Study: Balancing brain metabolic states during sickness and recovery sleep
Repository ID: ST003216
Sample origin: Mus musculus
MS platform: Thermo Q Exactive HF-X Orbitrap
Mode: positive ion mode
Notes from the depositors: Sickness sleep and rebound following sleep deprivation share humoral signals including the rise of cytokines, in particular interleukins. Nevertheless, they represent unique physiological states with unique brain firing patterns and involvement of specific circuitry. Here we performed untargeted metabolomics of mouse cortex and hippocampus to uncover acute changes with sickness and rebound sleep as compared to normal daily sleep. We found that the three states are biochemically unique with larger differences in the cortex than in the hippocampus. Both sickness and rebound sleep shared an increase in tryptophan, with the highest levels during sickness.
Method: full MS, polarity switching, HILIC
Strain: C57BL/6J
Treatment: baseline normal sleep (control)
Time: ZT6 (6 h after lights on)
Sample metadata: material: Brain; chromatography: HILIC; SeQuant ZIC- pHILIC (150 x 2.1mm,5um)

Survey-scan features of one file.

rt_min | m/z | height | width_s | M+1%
17.88 | 176.9758 | 6.7e5 | 48 | -
17.88 | 212.1009 | 4.2e5 | 50 | -
17.88 | 119.0855 | 4.1e5 | 212 | -
17.88 | 352.9243 | 3.9e5 | 12 | -
17.88 | 193.9934 | 3.2e5 | 7 | -
17.88 | 194.0030 | 2.7e5 | 43 | -
17.88 | 377.9472 | 1.6e5 | 76 | -
17.90 | 132.1019 | 2.0e6 | 7 | -
17.90 | 394.8910 | 9.2e5 | 167 | -
17.90 | 880.8261 | 8.6e5 | 148 | -
17.90 | 535.8882 | 1.3e5 | 103 | -
17.91 | 415.9306 | 2.3e5 | 159 | -
17.91 | 334.9241 | 1.5e5 | 68 | -
17.93 | 122.0811 | 2.5e6 | 7 | -
17.93 | 176.9900 | 6.4e5 | 14 | -
17.93 | 212.0892 | 4.4e5 | 14 | -
17.95 | 124.0968 | 2.4e6 | 67 | -
17.95 | 86.0600 | 1.1e6 | 79 | -
17.95 | 95.9966 | 1.6e5 | 29 | -
17.95 | 95.0491 | 1.4e5 | 42 | -
17.95 | 176.9843 | 1.2e5 | 29 | -
17.95 | 510.8880 | 1.2e5 | 129 | -
17.97 | 176.9667 | 7.4e5 | 51 | -
17.97 | 705.8658 | 1.7e5 | 127 | -
18.03 | 212.0893 | 4.7e5 | 20 | -
18.03 | 352.9224 | 4.1e5 | 43 | -
18.03 | 193.9926 | 2.8e5 | 17 | -
18.03 | 213.0921 | 1.9e5 | 68 | -
18.05 | 171.1128 | 2.7e6 | 41 | -
18.05 | 122.0811 | 2.3e6 | 9 | -
18.05 | 369.9613 | 1.1e6 | 153 | -
18.05 | 129.1273 | 3.5e5 | 194 | -
18.05 | 315.9415 | 1.6e5 | 25 | -
18.06 | 176.9668 | 7.2e5 | 37 | -
18.06 | 212.0900 | 4.4e5 | 6 | -
18.06 | 194.9818 | 1.9e5 | 160 | -
18.06 | 176.9847 | 1.7e5 | 21 | -
18.06 | 224.0997 | 1.7e5 | 107 | -
18.06 | 229.1433 | 1.5e5 | 120 | -
18.08 | 98.9841 | 1.2e6 | 68 | -
